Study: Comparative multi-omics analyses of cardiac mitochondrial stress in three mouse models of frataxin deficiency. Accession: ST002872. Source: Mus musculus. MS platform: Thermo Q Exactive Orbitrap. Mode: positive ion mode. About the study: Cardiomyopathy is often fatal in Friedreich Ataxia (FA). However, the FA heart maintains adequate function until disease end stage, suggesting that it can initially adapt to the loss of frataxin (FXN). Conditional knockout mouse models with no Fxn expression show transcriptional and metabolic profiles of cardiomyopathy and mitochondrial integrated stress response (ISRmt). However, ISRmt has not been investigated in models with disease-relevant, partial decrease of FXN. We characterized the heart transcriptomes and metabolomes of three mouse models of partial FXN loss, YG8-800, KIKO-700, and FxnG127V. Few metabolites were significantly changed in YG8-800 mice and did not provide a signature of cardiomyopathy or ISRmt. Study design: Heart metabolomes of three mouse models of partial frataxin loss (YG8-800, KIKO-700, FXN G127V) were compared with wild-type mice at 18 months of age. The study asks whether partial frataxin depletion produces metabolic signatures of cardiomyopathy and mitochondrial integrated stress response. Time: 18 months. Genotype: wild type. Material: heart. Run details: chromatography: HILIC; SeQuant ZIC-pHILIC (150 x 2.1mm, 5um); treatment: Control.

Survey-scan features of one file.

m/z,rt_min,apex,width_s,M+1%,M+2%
99.055,7.24,6.2e4,6,-,-
97.076,7.24,5.7e4,5,-,-
258.073,7.24,5.4e4,9,-,-
778.247,7.24,4.9e4,7,-,-
108.081,7.24,4.7e4,7,-,-
178.072,7.26,5.3e5,12,11,-
332.163,7.26,4.2e5,21,26,-
159.027,7.26,2.1e5,16,-,-
510.182,7.26,2.1e5,10,25,-
480.175,7.26,1.5e5,12,14,-
90.091,7.26,1.1e5,97,-,-
154.072,7.26,6.7e4,10,-,-
174.149,7.26,6.2e4,6,-,-
84.081,7.26,5.9e4,12,-,-
125.107,7.26,5.4e4,79,-,-
887.237,7.26,4.7e4,9,-,-
827.228,7.26,4.0e4,9,-,-
137.053,7.28,1.3e5,12,-,-
311.126,7.28,1.2e5,11,-,-
186.149,7.28,9.3e4,9,-,-
248.194,7.28,6.7e4,10,-,-
288.228,7.28,5.9e4,9,-,-
393.106,7.28,4.3e4,18,-,-
248.108,7.28,4.3e4,7,-,-
308.047,7.30,2.6e5,15,-,-
532.162,7.30,6.8e4,12,-,-
181.064,7.30,6.2e4,10,-,-
800.237,7.30,4.6e4,5,-,-
536.164,7.30,4.6e4,20,-,-
283.114,7.30,3.8e4,12,-,-
510.165,7.30,3.7e4,9,-,-
400.182,7.32,7.7e4,9,-,-
264.081,7.32,7.3e4,9,-,-
72.081,7.32,7.1e4,5,-,-
603.113,7.32,6.0e4,7,-,-
207.081,7.32,6.0e4,16,-,-
389.345,7.32,6.0e4,17,-,-
270.131,7.34,4.1e5,10,13,-
249.147,7.34,4.0e5,11,-,-
85.028,7.34,2.7e5,9,-,-
155.054,7.34,1.1e5,12,-,-
239.102,7.34,9.6e4,7,-,-
127.086,7.34,7.8e4,29,-,-
354.284,7.34,6.8e4,21,-,-
274.144,7.34,6.1e4,11,-,-
224.083,7.34,5.5e4,7,-,-
376.047,7.34,5.4e4,10,-,-
279.092,7.34,5.0e4,9,-,-
173.128,7.36,1.2e5,10,-,-
189.075,7.36,1.1e5,10,-,-
221.111,7.36,1.0e5,31,-,-
227.139,7.36,8.0e4,42,-,-
200.054,7.36,3.4e4,16,-,-
211.057,7.36,3.3e4,6,-,-
230.140,7.38,1.2e5,81,-,-
255.118,7.38,6.9e4,9,-,-
277.100,7.38,6.9e4,8,-,-
504.154,7.38,4.6e4,6,-,-
176.066,7.38,3.8e4,10,-,-
349.028,7.40,4.9e4,9,-,-
94.052,7.40,4.6e4,11,-,-
198.110,7.42,4.0e4,6,-,-
126.066,7.42,4.0e4,67,-,-
318.077,7.42,3.1e4,8,-,-
151.086,7.44,4.2e5,18,9,-
130.050,7.44,1.5e5,8,-,-
206.040,7.44,1.2e5,9,-,-
165.113,7.44,6.0e4,29,-,-
144.065,7.44,5.4e4,19,-,-
84.044,7.44,5.1e4,66,-,-
177.125,7.44,4.1e4,9,-,-
266.048,7.44,3.8e4,6,-,-
112.076,7.44,3.1e4,42,-,-
136.062,7.47,4.2e5,14,-,-
329.006,7.47,8.3e4,15,-,-
149.060,7.47,3.1e4,62,-,-
128.953,7.49,4.2e5,18,-,-
144.927,7.49,6.4e4,16,-,-
316.080,7.49,5.0e4,17,-,-
168.946,7.49,3.9e4,14,-,-
127.050,7.49,3.9e4,14,-,-
138.060,7.51,4.4e4,17,-,-
316.067,7.51,3.2e4,18,-,-
245.185,7.53,4.8e4,10,-,-
247.004,7.55,2.0e5,16,16,15
211.996,7.55,1.2e5,10,-,-
174.112,7.55,8.1e4,12,-,-
150.112,7.58,1.5e5,13,-,-
200.997,7.58,3.7e4,47,-,-
138.049,7.60,5.8e4,8,-,-
135.092,7.60,4.7e4,21,-,-
216.079,7.60,4.2e4,19,-,-
142.123,7.62,4.7e4,86,-,-
130.061,7.62,3.2e4,23,-,-
156.138,7.62,3.0e4,38,-,-
196.108,7.64,3.6e5,18,9,-
287.087,7.64,3.8e4,13,-,-
139.052,7.64,3.0e4,9,-,-
160.037,7.66,3.2e5,10,8,-
403.122,7.66,6.0e4,6,-,-
348.078,7.66,5.8e4,13,-,-
207.081,7.66,5.0e4,33,-,-
309.069,7.66,3.9e4,13,-,-
170.060,7.66,3.8e4,12,-,-
105.042,7.68,4.1e5,74,-,-
249.061,7.68,1.8e5,14,12,-
144.081,7.68,8.9e4,13,-,-
176.011,7.68,7.0e4,10,-,-
113.107,7.68,6.2e4,17,-,-
180.079,7.68,4.9e4,9,-,-
88.112,7.68,4.2e4,26,-,-
123.092,7.68,3.4e4,57,-,-
169.097,7.68,3.2e4,52,-,-
214.064,7.68,3.1e4,9,-,-
324.033,7.68,2.9e4,10,-,-
132.102,7.70,5.6e5,19,-,-
282.119,7.70,4.4e5,13,13,-
487.178,7.70,4.0e5,6,19,13
302.145,7.70,2.9e5,9,14,-
138.091,7.70,2.7e5,17,12,-
292.175,7.70,2.0e5,9,18,-
146.060,7.70,1.4e5,13,-,-
101.071,7.70,1.3e5,95,-,-
186.124,7.70,1.2e5,70,21,-
326.083,7.70,6.0e4,13,-,-
365.127,7.70,5.7e4,11,-,-
165.113,7.70,5.6e4,53,-,-
111.092,7.70,4.3e4,73,-,-
357.151,7.70,4.0e4,10,-,-
102.066,7.70,3.8e4,74,-,-
103.123,7.70,3.4e4,17,-,-
283.132,7.70,3.1e4,9,-,-
245.149,7.70,3.0e4,24,-,-
282.048,7.72,3.8e5,9,11,7
509.160,7.72,1.8e5,8,26,-
159.092,7.72,1.1e5,14,-,-
477.162,7.72,9.3e4,9,-,-
242.007,7.72,3.8e4,9,-,-
104.053,7.75,2.6e5,10,-,-
194.022,7.75,2.4e5,10,-,-
232.048,7.75,1.4e5,13,13,17
250.051,7.75,1.3e5,11,-,-
158.118,7.75,5.0e4,13,-,-
321.079,7.75,3.3e4,6,-,-
151.055,7.75,3.2e4,9,-,-
254.031,7.77,1.3e5,13,13,18
262.068,7.77,7.6e4,9,-,-
262.176,7.77,7.6e4,12,-,-
151.058,7.77,6.9e4,10,-,-
336.033,7.77,6.4e4,9,-,-
343.060,7.77,4.9e4,8,-,-
367.143,7.77,3.7e4,10,-,-
295.057,7.77,3.5e4,12,-,-
148.043,7.79,9.9e4,15,-,-
276.025,7.79,4.0e4,13,-,-
150.063,7.79,3.9e4,10,-,-
234.014,7.79,3.0e4,12,-,-
224.113,7.81,2.0e5,15,10,-
202.014,7.81,8.8e4,10,-,-
148.133,7.81,4.6e4,19,-,-
146.117,7.81,4.5e4,13,-,-
190.013,7.81,3.1e4,14,-,-
223.996,7.83,1.6e5,10,-,-
174.039,7.83,1.3e5,14,-,-
134.117,7.83,6.2e4,15,-,-
132.138,7.83,3.6e4,15,-,-
148.097,7.85,4.5e5,20,6,-
173.128,7.85,3.3e4,18,-,-
167.082,7.85,3.1e4,68,-,-
168.065,7.87,4.3e4,19,-,-
152.057,7.90,9.5e4,12,-,-
186.995,7.90,3.8e4,52,-,-
166.107,7.92,1.7e5,13,-,-
203.103,7.92,6.3e4,10,-,-
129.102,7.92,5.6e4,15,-,-
118.123,7.92,4.6e4,52,-,-
157.133,7.92,4.5e4,94,-,-
206.040,7.92,3.4e4,10,-,-
190.107,7.94,1.0e5,39,-,-
122.096,7.94,3.9e4,66,-,-
132.077,7.96,9.5e4,39,-,-
188.128,7.96,7.1e4,31,-,-
229.173,7.96,4.5e4,24,-,-
120.102,7.96,4.1e4,15,-,-
136.112,7.96,4.0e4,62,-,-
188.054,7.98,8.8e4,11,-,-
166.072,7.98,5.7e4,13,-,-
141.102,7.98,3.1e4,31,-,-
136.062,8.00,5.2e5,23,-,-
160.133,8.00,3.2e5,12,10,-
131.089,8.00,1.9e5,5,-,-
227.086,8.00,1.1e5,11,19,-
198.123,8.00,7.5e4,11,-,-
164.136,8.00,3.0e4,74,-,-
235.004,8.00,3.0e4,15,-,-
88.076,8.02,5.4e5,12,-,-
135.003,8.02,1.5e5,19,-,-
217.118,8.02,1.0e5,10,-,-
277.014,8.02,1.0e5,19,13,18
116.107,8.02,5.8e4,22,-,-
235.092,8.02,3.2e4,12,-,-
300.191,8.02,3.1e4,28,-,-
187.108,8.04,3.7e5,11,10,-
144.102,8.04,3.5e5,11,8,-
236.038,8.04,1.7e5,20,12,17
273.048,8.04,9.2e4,10,-,-
330.059,8.04,6.8e4,10,-,-
146.980,8.04,6.7e4,56,-,-
378.133,8.04,3.8e4,10,-,-
257.074,8.06,4.0e5,11,10,-
177.125,8.06,9.2e4,11,-,-
194.084,8.06,8.6e4,35,-,-
146.165,8.06,7.4e4,59,-,-
174.050,8.06,3.7e4,10,-,-
176.134,8.08,1.1e5,10,-,-
224.128,8.08,7.1e4,14,-,-
362.085,8.08,5.5e4,11,-,-
234.133,8.08,5.1e4,11,-,-
307.025,8.08,4.6e4,16,-,-
223.031,8.08,4.3e4,9,-,-
195.011,8.08,3.8e4,19,-,-
359.017,8.08,3.6e4,17,-,-
239.138,8.10,5.8e4,34,-,-
80.948,8.10,4.2e4,39,-,-
213.098,8.12,1.8e5,175,-,-
224.113,8.12,1.7e5,11,12,-
155.081,8.12,1.3e5,11,-,-
213.123,8.12,1.2e5,43,15,-
180.105,8.12,9.4e4,74,-,-
159.113,8.12,8.4e4,22,-,-
172.116,8.12,6.5e4,46,-,-
137.065,8.12,3.9e4,66,-,-
161.107,8.12,3.1e4,26,-,-
144.982,8.14,1.3e5,66,-,-
262.069,8.14,4.1e4,10,-,-
253.129,8.14,3.5e4,16,-,-
117.066,8.14,3.3e4,44,-,-
125.071,8.17,2.4e5,95,8,-
252.144,8.17,1.8e5,10,11,-
103.087,8.17,1.0e5,44,-,-
151.096,8.17,6.2e4,79,-,-
291.702,8.17,3.7e4,19,85,-
94.065,8.19,1.4e5,18,-,-
74.060,8.19,1.3e5,111,-,-
137.071,8.19,1.0e5,23,-,-
99.055,8.19,5.3e4,73,-,-
393.297,8.19,3.7e4,19,-,-
139.086,8.19,3.7e4,59,-,-
156.077,8.19,3.6e4,15,-,-
271.063,8.19,3.4e4,7,-,-
206.046,8.21,2.2e5,10,8,-
166.054,8.21,1.5e5,62,-,-
228.027,8.21,1.3e5,11,-,-
219.134,8.21,9.1e4,9,-,-
249.082,8.21,5.7e4,11,-,-
118.081,8.21,5.3e4,11,-,-
153.066,8.21,4.5e4,23,-,-
301.142,8.21,3.2e4,6,-,-
189.073,8.23,5.1e5,10,7,-
215.139,8.23,2.2e5,11,15,-
152.070,8.23,1.7e5,11,10,-
304.061,8.23,5.7e4,14,-,-
305.134,8.23,4.6e4,11,-,-
244.053,8.23,3.2e4,9,-,-
131.081,8.23,3.0e4,57,-,-
112.087,8.25,2.1e5,56,-,-
162.050,8.25,1.5e5,9,-,-
241.103,8.25,1.5e5,11,13,21
113.071,8.25,9.1e4,35,-,-
405.199,8.25,4.4e4,21,-,-
116.063,8.25,4.0e4,10,-,-
119.083,8.25,3.8e4,14,-,-
89.071,8.25,3.4e4,66,-,-
361.119,8.25,3.2e4,7,-,-
126.102,8.25,3.2e4,45,-,-
192.074,8.27,4.1e5,10,9,-
263.085,8.27,1.5e5,12,15,13
214.056,8.27,7.1e4,12,-,-
241.129,8.27,5.3e4,10,-,-
117.102,8.27,3.6e4,66,-,-
109.076,8.27,3.5e4,50,-,-
156.102,8.27,3.3e4,15,-,-
277.089,8.29,2.6e5,9,10,-
118.083,8.29,6.4e4,6,-,-
171.090,8.29,5.0e4,11,-,-
160.090,8.29,4.8e4,5,-,-
100.039,8.29,3.5e4,63,-,-
359.103,8.29,3.1e4,6,-,-
70.065,8.31,3.7e5,6,6,-
157.097,8.31,9.6e4,12,-,-
327.158,8.31,7.2e4,9,-,-
176.164,8.31,5.0e4,31,-,-
392.164,8.31,4.8e4,7,-,-
337.121,8.31,4.4e4,7,-,-
116.078,8.31,3.4e4,5,-,-
247.093,8.31,3.2e4,10,-,-
208.048,8.31,3.2e4,7,-,-
104.113,8.33,8.4e4,10,-,-
285.102,8.33,5.3e4,10,-,-
227.100,8.33,5.1e4,10,-,-
182.078,8.33,4.8e4,10,-,-
104.100,8.33,3.7e4,15,-,-
231.134,8.33,3.7e4,35,-,-
236.072,8.33,3.6e4,28,-,-
198.088,8.33,3.0e4,10,-,-
205.118,8.35,4.8e5,11,8,-
322.054,8.35,3.0e5,10,13,10
250.051,8.35,1.6e5,16,-,-
186.087,8.35,1.6e5,10,-,-
299.118,8.35,8.4e4,10,-,-
170.081,8.35,6.0e4,10,-,-
138.052,8.35,5.4e4,10,-,-
174.149,8.35,4.9e4,11,-,-
200.027,8.35,4.1e4,9,-,-
390.148,8.35,3.2e4,5,-,-
104.095,8.35,3.2e4,7,-,-
241.085,8.35,3.2e4,9,-,-
152.057,8.37,4.3e5,12,4,-
239.087,8.37,2.2e5,10,-,-
261.069,8.37,1.3e5,10,15,-
347.107,8.37,4.9e4,11,-,-
198.061,8.37,4.6e4,9,-,-
245.012,8.37,4.5e4,11,-,-
220.043,8.37,4.2e4,11,-,-
328.062,8.37,4.0e4,14,-,-
255.065,8.37,3.3e4,7,-,-
258.082,8.37,3.0e4,6,-,-
284.098,8.39,4.4e5,14,-,-
148.114,8.39,2.0e5,12,10,-
116.074,8.39,1.2e5,12,-,-
302.046,8.39,6.3e4,10,-,-
143.081,8.39,6.3e4,38,-,-
172.133,8.39,5.6e4,12,-,-
147.117,8.39,5.4e4,12,-,-
161.092,8.39,5.2e4,9,-,-
112.039,8.39,4.4e4,9,-,-
243.183,8.39,3.8e4,5,-,-
126.091,8.39,3.0e4,15,-,-
124.076,8.41,2.9e5,7,12,-
241.079,8.41,8.0e4,12,-,-
106.046,8.41,3.4e4,21,-,-
979.805,8.41,3.0e4,9,-,-
95.060,8.43,4.4e5,7,-,-
231.170,8.43,8.7e4,12,-,-
219.098,8.43,8.4e4,11,-,-
96.044,8.43,4.9e4,72,-,-
197.981,8.43,3.6e4,11,-,-
164.074,8.45,1.2e5,14,-,-
147.047,8.45,9.9e4,10,-,-
332.254,8.45,8.3e4,17,-,-
136.021,8.45,4.2e4,64,-,-
346.111,8.45,3.7e4,6,-,-
241.050,8.47,7.1e4,34,-,-
229.066,8.47,6.2e4,13,-,-
164.067,8.47,6.1e4,27,-,-
228.233,8.47,5.5e4,9,-,-
319.054,8.47,5.5e4,16,-,-
324.128,8.47,3.9e4,9,-,-
316.067,8.47,3.7e4,6,-,-
229.173,8.49,2.9e5,11,-,-
235.066,8.49,1.2e5,10,-,-
229.180,8.49,1.0e5,13,-,-
229.126,8.49,9.0e4,9,-,-
125.083,8.49,5.6e4,12,-,-
304.175,8.49,4.9e4,89,-,-
222.005,8.49,4.8e4,77,-,-
140.002,8.49,4.7e4,27,-,-
80.049,8.49,4.5e4,74,-,-
192.944,8.49,4.3e4,9,-,-
142.035,8.49,3.4e4,10,-,-
191.103,8.51,3.0e5,9,-,-
70.065,8.51,2.2e5,9,-,-
72.080,8.51,1.8e5,11,-,-
148.993,8.51,8.2e4,17,-,-
213.160,8.51,4.6e4,84,-,-
107.967,8.54,1.9e5,16,-,-
141.066,8.54,1.2e5,10,-,-
267.110,8.54,7.3e4,9,-,-
258.991,8.54,7.1e4,6,-,-
174.013,8.54,6.9e4,9,-,-
114.055,8.54,6.6e4,16,-,-
253.067,8.54,6.2e4,6,-,-
209.052,8.54,5.6e4,12,-,-
224.088,8.54,5.3e4,22,-,-
225.072,8.56,3.3e5,120,16,-
142.086,8.56,2.1e5,11,-,-
183.061,8.56,2.1e5,33,-,-
116.107,8.56,1.0e5,15,-,-
392.148,8.56,8.5e4,9,-,-
126.022,8.56,7.4e4,12,-,-
120.065,8.56,4.2e4,26,-,-
229.170,8.58,5.4e5,13,-,-
105.042,8.58,4.1e5,20,-,-
229.132,8.58,2.3e5,11,-,-
104.992,8.58,1.9e5,84,-,-
222.055,8.58,1.6e5,108,-,-
184.045,8.58,1.3e5,37,-,-
190.144,8.58,9.6e4,11,-,-
316.025,8.58,5.5e4,9,-,-
457.301,8.58,5.2e4,9,-,-
